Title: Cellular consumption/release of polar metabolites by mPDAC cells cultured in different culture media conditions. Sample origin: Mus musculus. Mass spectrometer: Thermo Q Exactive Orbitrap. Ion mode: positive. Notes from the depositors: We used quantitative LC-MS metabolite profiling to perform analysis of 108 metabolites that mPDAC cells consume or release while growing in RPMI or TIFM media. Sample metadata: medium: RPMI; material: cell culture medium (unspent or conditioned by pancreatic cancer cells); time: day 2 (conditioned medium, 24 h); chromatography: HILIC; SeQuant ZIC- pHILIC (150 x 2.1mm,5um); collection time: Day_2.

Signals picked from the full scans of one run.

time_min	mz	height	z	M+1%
2.52	296.171	2.8e5	-	-
2.52	133.086	2.4e5	-	-
2.52	739.607	1.7e5	-	-
2.52	266.197	1.4e5	-	-
2.52	186.113	1.1e5	-	-
2.52	166.050	1.0e5	-	-
2.52	201.160	8.9e4	-	-
2.52	185.118	8.9e4	-	-
2.52	472.443	8.2e4	-	-
2.52	388.343	7.5e4	-	-
2.52	361.367	6.9e4	-	-
2.52	144.066	6.8e4	-	-
2.54	130.087	2.9e5	-	-
2.54	203.184	2.0e5	-	-
2.54	302.148	1.7e5	-	-
2.54	712.579	1.7e5	-	-
2.54	158.082	1.5e5	-	-
2.54	374.172	1.3e5	-	-
2.54	185.093	1.0e5	-	-
2.54	342.203	9.3e4	-	-
2.54	225.124	8.1e4	-	-
2.54	378.072	8.0e4	-	-
2.54	159.465	6.1e4	-	-
2.56	172.117	4.9e5	1	12
2.56	113.071	3.0e5	-	-
2.56	683.543	2.6e5	-	-
2.56	204.124	2.0e5	-	-
2.56	192.124	8.2e4	-	-
2.56	366.400	8.1e4	-	-
2.56	296.136	8.0e4	-	-
2.56	231.124	6.6e4	-	-
2.56	139.018	6.5e4	-	-
2.56	407.431	6.1e4	-	-
2.56	274.202	5.4e4	-	-
2.58	149.119	1.8e5	-	-
2.58	228.124	1.5e5	-	-
2.58	159.526	9.0e4	-	-
2.58	144.048	8.6e4	-	-
2.58	166.087	6.3e4	-	-
2.60	169.134	2.2e5	-	-
